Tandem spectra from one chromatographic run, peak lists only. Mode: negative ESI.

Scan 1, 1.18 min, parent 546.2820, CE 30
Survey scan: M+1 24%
strong (>30%): 267.2332 464.2784
medium (5-30%): 196.0375
weak (<5%): 140.0111

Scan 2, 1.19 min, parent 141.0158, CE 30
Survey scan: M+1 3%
strong (>30%): 141.0197
medium (5-30%): 96.0299 98.1162 123.1217

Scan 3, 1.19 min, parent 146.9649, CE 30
strong (>30%): 102.8307

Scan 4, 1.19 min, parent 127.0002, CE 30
strong (>30%): 116.3785 122.2435

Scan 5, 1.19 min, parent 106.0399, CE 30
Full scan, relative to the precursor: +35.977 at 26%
strong (>30%): 106.0399
weak (<5%): 74.6892 92.5282 96.3765 102.8125

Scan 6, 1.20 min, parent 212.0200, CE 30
strong (>30%): 146.0966 148.1122
medium (5-30%): 92.0493 134.0272 136.0426 141.0005 156.0115

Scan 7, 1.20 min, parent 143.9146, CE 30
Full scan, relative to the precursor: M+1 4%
strong (>30%): 99.9246
medium (5-30%): 143.9145

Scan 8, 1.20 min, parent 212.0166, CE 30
strong (>30%): 146.0966 148.1122
medium (5-30%): 92.0493 134.0273 136.0427 141.0005 156.0115

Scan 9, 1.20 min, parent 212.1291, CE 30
strong (>30%): 146.0965 148.1122
medium (5-30%): 92.0494 134.0271 136.0427 141.0003 156.0114

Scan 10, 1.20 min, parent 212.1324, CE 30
strong (>30%): 146.0966 148.1122
medium (5-30%): 92.0494 134.0270 136.0428 141.0006 156.0114

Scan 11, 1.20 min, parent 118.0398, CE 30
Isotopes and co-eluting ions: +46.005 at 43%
strong (>30%): 91.0289 100.9248 118.0399

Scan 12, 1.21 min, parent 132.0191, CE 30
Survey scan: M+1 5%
strong (>30%): 77.0133 91.0290 132.0194

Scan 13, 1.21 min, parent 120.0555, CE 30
strong (>30%): 120.0555
medium (5-30%): 75.0503
weak (<5%): 101.8546

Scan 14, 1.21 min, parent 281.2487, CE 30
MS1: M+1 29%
strong (>30%): 281.2487
weak (<5%): 97.9806 218.3090

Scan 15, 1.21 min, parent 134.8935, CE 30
strong (>30%): 134.8936
weak (<5%): 72.2701 73.8619 99.9245

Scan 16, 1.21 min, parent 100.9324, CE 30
strong (>30%): 99.9246 100.9323
medium (5-30%): 100.9248
weak (<5%): 101.0598

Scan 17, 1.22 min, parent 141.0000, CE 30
strong (>30%): 83.8590 88.6961 123.1275

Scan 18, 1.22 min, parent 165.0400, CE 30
strong (>30%): 149.0086 165.0399
weak (<5%): 121.0284

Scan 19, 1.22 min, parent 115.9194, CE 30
strong (>30%): 89.0133 115.9197
medium (5-30%): 99.9244 99.9935

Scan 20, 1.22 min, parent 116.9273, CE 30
strong (>30%): 116.9272
medium (5-30%): 99.9246
weak (<5%): 90.0083

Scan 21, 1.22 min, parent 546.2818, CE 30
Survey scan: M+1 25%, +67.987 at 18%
strong (>30%): 267.2332 464.2787
medium (5-30%): 196.0372

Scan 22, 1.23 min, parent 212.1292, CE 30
strong (>30%): 92.0493 141.0005 146.0964 148.1121
medium (5-30%): 136.0426 156.0116

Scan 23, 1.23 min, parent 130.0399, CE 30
strong (>30%): 89.0131 130.0402
medium (5-30%): 75.7613 93.6492 96.3063 98.6475

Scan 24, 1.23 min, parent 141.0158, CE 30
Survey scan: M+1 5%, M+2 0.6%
strong (>30%): 141.0198 141.0450

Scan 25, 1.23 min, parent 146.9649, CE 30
strong (>30%): 75.2762 81.2138 94.7870 114.7021

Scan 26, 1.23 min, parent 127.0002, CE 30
strong (>30%): 104.3473

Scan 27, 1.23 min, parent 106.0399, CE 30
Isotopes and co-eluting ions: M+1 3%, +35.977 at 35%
strong (>30%): 106.0399
weak (<5%): 90.0090 100.8213 104.2562

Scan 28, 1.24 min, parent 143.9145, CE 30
strong (>30%): 99.9246
medium (5-30%): 143.9151

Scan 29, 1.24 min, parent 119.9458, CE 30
strong (>30%): 70.6972 74.8332

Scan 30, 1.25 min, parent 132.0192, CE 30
strong (>30%): 77.0133 91.0290
medium (5-30%): 85.0371

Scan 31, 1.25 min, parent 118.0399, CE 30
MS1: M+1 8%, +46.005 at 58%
strong (>30%): 91.0287 100.9249 118.0401
medium (5-30%): 97.0268 113.1181

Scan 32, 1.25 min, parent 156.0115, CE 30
strong (>30%): 92.0493 156.0116
weak (<5%): 129.0447

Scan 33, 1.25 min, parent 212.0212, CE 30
strong (>30%): 141.0004 146.0965 148.1122
medium (5-30%): 92.0493 136.0425 156.0115

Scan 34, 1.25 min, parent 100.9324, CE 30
strong (>30%): 99.9246 100.9323
weak (<5%): 100.9665

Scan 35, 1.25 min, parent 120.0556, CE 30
strong (>30%): 120.0556
weak (<5%): 79.0287 87.0797

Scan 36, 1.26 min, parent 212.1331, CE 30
strong (>30%): 141.0004 146.0965 148.1122
medium (5-30%): 92.0493 134.0268 136.0427 156.0116

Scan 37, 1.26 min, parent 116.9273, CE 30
strong (>30%): 116.9272
medium (5-30%): 99.9246
weak (<5%): 90.0083

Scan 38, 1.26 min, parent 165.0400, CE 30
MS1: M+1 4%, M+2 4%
strong (>30%): 149.0086 165.0399
weak (<5%): 74.9895

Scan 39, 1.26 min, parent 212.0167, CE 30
strong (>30%): 146.0966 148.1122
medium (5-30%): 92.0493 134.0267 136.0426 141.0005 156.0116

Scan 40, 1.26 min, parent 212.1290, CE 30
strong (>30%): 92.0494 141.0004 146.0965 148.1122
medium (5-30%): 136.0427 156.0114

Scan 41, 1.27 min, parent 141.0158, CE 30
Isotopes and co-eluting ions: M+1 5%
strong (>30%): 111.7480 129.0881

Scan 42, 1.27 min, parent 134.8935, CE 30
strong (>30%): 134.8935
weak (<5%): 73.9005 99.9243 121.9665

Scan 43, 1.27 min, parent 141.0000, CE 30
strong (>30%): 119.4788

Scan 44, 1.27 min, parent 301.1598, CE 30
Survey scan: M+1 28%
strong (>30%): 301.1599
medium (5-30%): 286.1367
weak (<5%): 255.2340 263.9232

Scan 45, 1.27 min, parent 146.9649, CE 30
strong (>30%): 77.9555 78.8417 91.5831 98.8856

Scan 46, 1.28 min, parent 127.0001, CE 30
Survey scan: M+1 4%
strong (>30%): 74.1141 74.4923 84.9599

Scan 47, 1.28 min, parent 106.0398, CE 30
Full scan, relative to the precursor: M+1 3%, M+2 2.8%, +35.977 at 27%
strong (>30%): 106.0400
weak (<5%): 79.0289 91.7540

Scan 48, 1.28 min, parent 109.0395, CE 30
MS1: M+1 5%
strong (>30%): 109.0394
medium (5-30%): 78.1071 82.0285 103.8504

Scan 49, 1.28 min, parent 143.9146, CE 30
strong (>30%): 99.9246
medium (5-30%): 143.9147
weak (<5%): 117.9495 129.0323

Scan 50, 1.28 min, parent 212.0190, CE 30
strong (>30%): 146.0965 148.1122
medium (5-30%): 92.0494 136.0427 141.0004 156.0115

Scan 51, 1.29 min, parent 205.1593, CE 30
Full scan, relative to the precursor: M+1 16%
strong (>30%): 205.1593
weak (<5%): 162.8928

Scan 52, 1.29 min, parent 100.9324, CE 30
strong (>30%): 100.9323
weak (<5%): 72.1982

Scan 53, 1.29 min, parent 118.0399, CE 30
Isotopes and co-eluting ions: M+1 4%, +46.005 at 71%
strong (>30%): 91.0292 100.9250 118.0401
medium (5-30%): 70.0085

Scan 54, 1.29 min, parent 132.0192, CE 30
strong (>30%): 77.0133 91.0288
medium (5-30%): 77.0087 105.0452

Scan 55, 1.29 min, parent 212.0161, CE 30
strong (>30%): 146.0965 148.1122
medium (5-30%): 92.0492 134.0267 136.0426 141.0004 156.0114

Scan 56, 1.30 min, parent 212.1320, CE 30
strong (>30%): 146.0964 148.1122
medium (5-30%): 92.0493 136.0427 141.0004 156.0115

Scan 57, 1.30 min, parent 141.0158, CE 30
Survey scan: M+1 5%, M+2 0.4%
strong (>30%): 141.0193
medium (5-30%): 91.3948 94.6571 97.1776 114.0084

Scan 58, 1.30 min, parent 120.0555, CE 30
strong (>30%): 120.0555
weak (<5%): 81.8984 85.6294

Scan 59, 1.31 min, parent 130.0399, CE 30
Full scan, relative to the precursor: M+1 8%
strong (>30%): 130.0397
medium (5-30%): 89.0132 97.1849 115.5648 118.9100

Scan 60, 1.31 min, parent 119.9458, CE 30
strong (>30%): 97.7294 112.2452

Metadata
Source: Homo sapiens
MS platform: Thermo Q Exactive HF hybrid Orbitrap
Study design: Human iPSC-derived cardiomyocytes with HADHA mutation or knockout were compared with wild type after fatty acid supplementation. Untargeted lipidomics was used to study fatty acid oxidation defects and cardiolipin remodeling.
Sample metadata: genotype: HADHA mutant; time: 6 days; material: iPSC-derived cardiomyocytes; mass range: lowmz; method: reversed phase C18, negative mode; treatment: fatty acid supplementation
Dataset: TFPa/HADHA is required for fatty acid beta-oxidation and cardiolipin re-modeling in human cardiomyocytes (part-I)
